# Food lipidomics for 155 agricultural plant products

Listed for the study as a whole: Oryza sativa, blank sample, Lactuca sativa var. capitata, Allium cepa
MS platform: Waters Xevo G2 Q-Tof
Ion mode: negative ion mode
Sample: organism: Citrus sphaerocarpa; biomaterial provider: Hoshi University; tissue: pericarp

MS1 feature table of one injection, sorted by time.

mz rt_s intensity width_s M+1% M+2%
134.893 408 1.6e2 2 - -
137.032 408 1.5e2 4 - -
673.473 408 3.4e2 4 - -
221.838 408 5.6e2 3 - -
322.711 408 4.5e2 2 - -
699.499 408 2.1e2 2 - -
243.953 408 1.3e2 3 - -
698.477 408 1.8e2 2 - -
324.719 409 2.5e2 2 - -
116.923 409 1.8e2 1 - -
142.886 409 2.5e2 4 - -
121.041 409 1.5e2 1 - -
197.806 410 2.5e2 3 - -
139.004 410 1.5e2 1 - -
144.882 410 4.0e2 2 - -
142.875 410 1.4e2 2 - -
133.012 410 2.0e2 3 - -
1447.960 410 1.9e2 3 - -
195.809 411 6.1e2 1 - -
111.013 411 1.6e2 3 - -
133.042 411 1.3e2 2 - -
693.449 411 5.0e2 3 - -
127.049 411 1.6e2 2 - -
199.801 411 2.3e2 4 - -
197.810 412 3.5e2 2 - -
111.007 412 2.9e2 9 - -
134.033 412 1.9e2 5 - -
142.881 412 3.6e2 5 - -
320.718 412 3.1e2 3 - -
124.051 412 1.6e2 2 - -
902.712 413 1.4e2 3 - -
901.721 413 2.5e2 2 - -
561.443 413 3.8e2 2 46 -
485.277 413 1.5e2 1 - -
863.624 414 1.7e2 4 - -
144.877 414 2.8e2 4 - -
696.473 414 2.3e2 4 - -
146.961 414 1.7e2 2 - -
221.838 414 2.5e2 2 - -
862.616 414 1.9e2 1 - -
669.454 414 4.3e2 2 - -
673.469 414 2.0e2 3 - -
123.052 414 1.9e2 2 - -
1421.932 414 1.8e2 2 - -
694.450 414 1.5e2 2 - -
286.757 414 1.3e2 2 - -
109.041 415 5.6e2 2 - -
101.931 415 2.7e2 2 - -
1422.965 415 2.2e2 2 - -
137.007 415 1.7e2 2 - -
219.846 415 4.1e2 3 - -
106.040 415 2.1e2 1 - -
485.284 415 1.4e2 2 - -
120.057 416 2.8e2 2 - -
584.507 416 2.3e2 4 - -
693.447 416 2.3e2 2 - -
324.717 416 1.8e2 2 - -
299.201 416 3.9e2 2 - -
199.801 416 3.3e2 3 - -
1421.952 416 2.8e2 4 - -
344.191 416 1.7e2 2 - -
583.511 416 4.7e2 5 - -
320.715 416 3.9e2 6 - -
146.966 416 1.3e2 3 - -
673.484 417 2.3e2 4 - -
1448.963 417 4.1e2 4 - -
148.052 417 3.5e2 3 - -
672.463 417 2.4e2 3 - -
133.013 417 3.4e2 2 - -
560.441 417 2.7e2 1 - -
793.436 417 1.8e2 2 - -
1423.950 417 1.4e2 3 - -
134.895 418 2.6e2 2 - -
322.714 418 3.3e2 6 - -
125.037 418 2.5e2 3 - -
102.938 418 1.7e2 1 - -
134.042 418 1.3e2 2 - -
122.036 418 1.3e2 2 - -
669.453 418 5.8e2 4 - -
136.054 418 1.8e2 2 - -
120.059 418 1.7e2 3 - -
1422.984 418 1.4e2 2 - -
299.202 419 5.0e2 5 - -
1447.961 419 4.7e2 5 - -
696.466 419 3.7e2 2 - -
670.451 419 2.9e2 2 - -
1449.976 419 2.4e2 3 - -
111.006 420 3.4e2 2 - -
195.811 420 2.9e2 2 - -
134.895 421 1.4e2 1 - -
219.847 421 5.2e2 1 - -
199.803 421 5.1e2 3 - -
320.710 421 4.0e2 3 - -
322.715 421 3.9e2 2 - -
882.696 421 1.8e2 3 - -
107.024 421 1.4e2 4 - -
159.976 421 5.0e2 2 - -
697.478 421 3.3e2 3 - -
672.461 422 4.0e2 2 - -
133.014 422 1.8e2 3 - -
146.967 422 3.1e2 2 - -
696.461 422 2.1e2 1 - -
191.020 422 5.8e2 5 - -
694.457 422 1.4e2 3 - -
142.881 423 2.3e2 5 - -
320.715 423 3.3e2 4 - -
123.056 423 2.1e2 4 - -
322.708 423 5.2e2 1 - -
693.441 424 1.5e2 2 - -
670.448 424 2.2e2 4 - -
699.491 424 2.0e2 2 - -
221.833 424 1.8e2 1 - -
182.833 425 2.0e2 3 - -
691.425 425 2.8e2 1 - -
144.925 425 2.0e2 2 - -
134.034 425 1.8e2 3 - -
1123.877 425 1.3e2 2 - -
106.039 426 1.7e2 5 - -
322.715 427 5.4e2 5 - -
144.883 427 2.2e2 1 - -
697.485 427 4.2e2 3 - -
255.819 427 2.3e2 2 - -
916.726 427 3.0e2 4 - -
122.036 427 1.6e2 3 - -
673.465 427 1.7e2 4 - -
121.042 428 2.0e2 4 - -
134.897 428 2.1e2 2 - -
111.003 428 2.9e2 2 - -
142.883 428 2.1e2 5 - -
693.451 428 3.4e2 5 - -
696.484 429 3.1e2 2 - -
573.454 429 2.0e2 2 - -
148.052 429 1.6e2 2 - -
324.713 429 1.4e2 5 - -
219.850 429 3.6e2 3 - -
670.452 429 2.2e2 1 - -
119.022 429 1.3e2 3 - -
672.467 430 4.0e2 4 - -
221.840 430 2.3e2 4 - -
144.884 430 2.3e2 3 - -
197.808 430 3.7e2 4 - -
144.924 430 2.3e2 2 - -
756.435 430 1.3e2 3 - -
144.880 430 3.8e2 3 - -
146.963 430 2.2e2 2 - -
107.025 430 1.6e2 2 - -
111.007 431 3.7e2 2 - -
101.933 431 2.7e2 3 - -
197.804 431 3.0e2 2 - -
1423.975 431 2.0e2 5 - -
219.843 432 3.0e2 3 - -
1449.972 432 2.7e2 3 - -
300.208 432 2.1e2 3 - -
299.197 432 5.0e2 5 - -
320.713 432 3.2e2 2 - -
109.039 432 5.4e2 3 - -
136.053 433 1.8e2 2 - -
672.477 433 3.2e2 3 - -
195.807 433 2.9e2 1 - -
148.053 433 2.1e2 1 - -
121.041 433 1.8e2 3 - -
697.474 434 3.9e2 3 - -
696.469 434 3.7e2 1 - -
133.013 434 1.7e2 3 - -
159.976 434 4.2e2 2 - -
160.845 434 2.4e2 2 - -
109.040 434 6.0e2 5 - -
195.810 434 3.7e2 1 - -
693.454 435 2.3e2 1 - -
322.719 435 2.2e2 4 - -
1449.975 435 2.1e2 1 115 -
144.879 435 4.2e2 5 - -
691.437 435 2.0e2 2 - -
699.492 435 1.3e2 2 - -
101.931 435 2.5e2 3 - -
137.008 435 1.6e2 3 - -
187.941 435 1.4e2 2 - -
106.041 436 1.8e2 2 - -
221.843 436 2.3e2 2 - -
286.757 436 2.2e2 1 - -
121.039 436 1.9e2 2 - -
144.886 436 3.2e2 2 - -
142.884 437 3.8e2 2 - -
693.440 437 3.1e2 2 - -
673.476 437 3.7e2 4 - -
191.017 438 5.9e2 1 - -
199.808 438 3.0e2 2 - -
146.965 438 2.1e2 3 - -
698.479 438 1.5e2 2 - -
101.936 438 3.3e2 1 - -
693.462 438 1.3e2 1 - -
107.024 438 1.3e2 3 - -
831.662 438 3.2e2 3 59 -
134.897 438 1.7e2 1 - -
695.463 438 6.1e2 6 - -
299.204 438 4.9e2 4 - -
127.050 438 1.6e2 6 - -
199.801 439 1.8e2 2 - -
697.483 439 2.9e2 3 - -
139.005 439 1.6e2 2 - -
201.959 439 2.1e2 2 - -
699.497 439 1.8e2 4 - -
930.741 439 1.5e2 2 - -
148.048 440 2.5e2 3 - -
243.952 440 1.5e2 3 - -
324.709 440 1.5e2 5 - -
507.515 440 6.1e2 1 - -
219.848 440 3.1e2 2 - -
696.461 441 2.7e2 3 - -
159.978 441 2.6e2 3 - -
221.845 441 2.2e2 2 - -
121.041 441 1.9e2 2 - -
148.051 441 1.8e2 2 - -
508.512 442 4.5e2 2 - -
123.059 442 1.9e2 2 - -
221.840 442 1.7e2 2 - -
142.882 442 3.4e2 3 - -
324.714 442 1.4e2 3 - -
197.811 443 3.1e2 2 - -
693.451 443 2.3e2 6 - -
133.016 443 1.5e2 5 - -
672.469 443 3.4e2 6 - -
124.052 443 2.2e2 3 - -
697.480 443 1.9e2 3 - -
138.020 443 1.3e2 5 - -
182.836 443 1.3e2 2 - -
144.928 444 2.0e2 2 - -
106.043 444 1.7e2 2 - -
134.034 444 1.3e2 4 - -
696.488 444 2.0e2 2 - -
1399.980 444 1.6e2 1 - -
240.870 444 1.4e2 2 - -
322.714 444 2.8e2 3 - -
670.456 444 1.8e2 3 - -
109.039 445 6.2e2 3 - -
322.718 445 4.5e2 2 - -
142.885 445 2.1e2 2 - -
673.478 445 1.8e2 2 - -
144.883 445 3.8e2 4 - -
146.966 445 3.1e2 3 - -
219.849 445 3.3e2 2 - -
257.820 446 1.3e2 2 - -
195.815 446 2.7e2 3 - -
101.933 446 1.8e2 2 - -
255.822 447 3.9e2 2 - -
669.449 447 5.0e2 2 - -
123.056 447 2.2e2 3 - -
107.026 447 2.0e2 4 - -
133.015 447 2.2e2 1 - -
144.921 447 1.6e2 2 - -
199.807 448 2.9e2 5 - -
670.462 448 1.6e2 3 - -
159.976 448 3.1e2 3 - -
130.042 448 1.9e2 3 - -
124.051 448 2.9e2 3 - -
300.207 448 1.9e2 2 - -
111.010 448 3.7e2 3 - -
697.488 448 3.0e2 2 - -
146.876 448 1.8e2 1 - -
182.839 449 1.4e2 2 - -
195.811 449 5.2e2 4 - -
669.444 450 3.4e2 3 - -
197.810 450 3.8e2 4 - -
695.459 450 5.5e2 4 - -
111.014 450 3.6e2 2 - -
673.485 450 3.2e2 3 - -
699.507 450 1.6e2 3 - -
695.469 451 4.9e2 5 - -
134.034 451 1.7e2 2 - -
102.933 451 1.6e2 2 - -
159.975 451 2.2e2 2 - -
200.857 451 1.9e2 2 - -
191.021 452 6.2e2 4 - -
943.754 452 4.9e2 2 - -
693.457 452 2.2e2 2 - -
975.807 452 1.6e2 2 - -
672.459 452 2.2e2 3 - -
699.486 452 1.3e2 4 - -
195.814 452 2.5e2 3 - -
671.470 452 6.1e2 2 - -
101.935 453 2.2e2 5 - -
943.762 454 4.0e2 2 - -
322.712 454 3.6e2 2 - -
694.455 454 1.8e2 2 - -
109.039 454 3.1e2 1 - -
669.446 454 3.2e2 3 - -
324.710 454 1.4e2 3 - -
111.008 454 3.0e2 2 - -
320.709 455 5.5e2 2 - -
697.487 455 2.6e2 2 - -
144.922 455 1.8e2 2 - -
137.009 455 1.3e2 2 - -
109.046 455 2.9e2 2 - -
601.484 455 2.4e2 3 - -
601.493 456 2.5e2 2 - -
669.446 456 5.7e2 3 - -
160.895 456 1.5e2 2 - -
146.962 457 1.7e2 3 - -
693.446 457 2.5e2 5 - -
183.072 457 1.8e2 2 - -
120.055 457 2.3e2 3 - -
133.015 457 2.5e2 3 - -
159.979 458 2.5e2 6 - -
943.763 458 1.7e2 2 - -
673.474 458 1.6e2 4 - -
300.206 458 1.3e2 3 - -
697.474 458 3.9e2 2 - -
195.812 458 3.5e2 5 - -
142.881 458 2.6e2 3 - -
324.711 459 2.7e2 2 - -
672.463 459 3.9e2 1 - -
134.033 459 1.7e2 2 - -
322.710 459 1.6e2 2 - -
101.935 459 3.8e2 2 - -
123.056 459 1.4e2 2 - -
199.804 460 3.0e2 3 - -
144.924 460 1.5e2 2 - -
673.487 460 2.9e2 2 - -
111.007 461 2.4e2 2 - -
695.461 461 5.2e2 9 60 -
146.971 461 2.1e2 3 - -
187.943 461 2.1e2 3 - -
124.055 461 1.6e2 2 - -
195.808 461 3.4e2 1 - -
322.715 461 1.7e2 2 - -
802.570 461 1.5e2 2 - -
734.457 461 1.7e2 2 - -
670.445 462 1.6e2 2 - -
197.809 462 5.4e2 3 - -
191.020 462 5.1e2 8 - -
142.878 462 2.0e2 1 - -
219.845 463 6.0e2 2 - -
322.719 463 4.1e2 2 - -
324.713 463 1.6e2 2 - -
146.967 464 1.8e2 2 - -
133.010 464 5.2e2 2 - -
137.010 464 1.9e2 2 - -
958.763 464 1.5e2 2 - -
106.042 465 3.2e2 2 - -
134.037 465 1.8e2 3 - -
142.883 465 3.0e2 3 - -
219.847 465 2.9e2 1 - -
245.948 465 1.3e2 2 - -
696.479 465 2.1e2 2 - -
148.050 466 4.5e2 1 - -
669.454 466 3.4e2 2 - -
111.008 466 1.8e2 5 - -
958.777 466 3.0e2 2 - -
195.809 466 4.5e2 3 - -
130.041 466 1.5e2 3 - -
162.843 466 1.3e2 2 - -
101.931 466 2.9e2 2 - -
162.837 467 1.9e2 1 - -
133.013 467 2.0e2 2 - -
673.479 467 2.6e2 3 - -
182.837 467 1.9e2 2 - -
221.843 467 2.3e2 3 - -
299.199 468 4.8e2 3 - -
672.477 468 3.0e2 5 - -
124.052 468 2.6e2 3 - -
144.881 468 4.6e2 3 - -
862.686 468 5.3e2 5 86 -
144.877 468 4.1e2 2 - -
148.052 469 2.0e2 1 - -
159.977 469 2.9e2 2 - -
697.479 469 2.4e2 5 - -
322.716 469 2.7e2 2 - -
617.509 469 2.1e2 3 - -
673.490 469 1.8e2 1 - -
139.052 469 1.3e2 3 - -
199.804 470 2.6e2 2 - -
201.962 470 1.5e2 2 - -
958.767 470 4.4e2 2 - -
320.712 470 4.3e2 2 - -
102.933 470 1.8e2 2 - -
146.967 470 3.0e2 5 - -
696.472 470 2.0e2 3 - -
146.963 470 1.9e2 3 - -
219.846 471 3.5e2 3 - -
123.056 471 1.8e2 2 - -
201.965 471 1.4e2 3 - -
672.460 471 3.5e2 3 - -
182.838 471 1.6e2 3 - -
201.959 471 2.8e2 2 - -
148.055 471 3.0e2 2 - -
320.720 472 2.7e2 6 - -
107.027 472 1.9e2 2 - -
124.051 472 1.6e2 2 - -
134.035 472 1.3e2 5 - -
111.011 472 3.2e2 2 - -
159.976 472 1.7e2 3 - -
187.940 472 1.5e2 3 - -
199.807 472 1.7e2 3 - -
133.015 473 2.4e2 2 - -
144.886 473 2.3e2 1 - -
670.456 473 3.3e2 2 - -
136.051 473 1.8e2 1 - -
751.618 473 1.8e2 4 - -
182.836 473 2.0e2 1 - -
111.011 474 3.0e2 2 - -
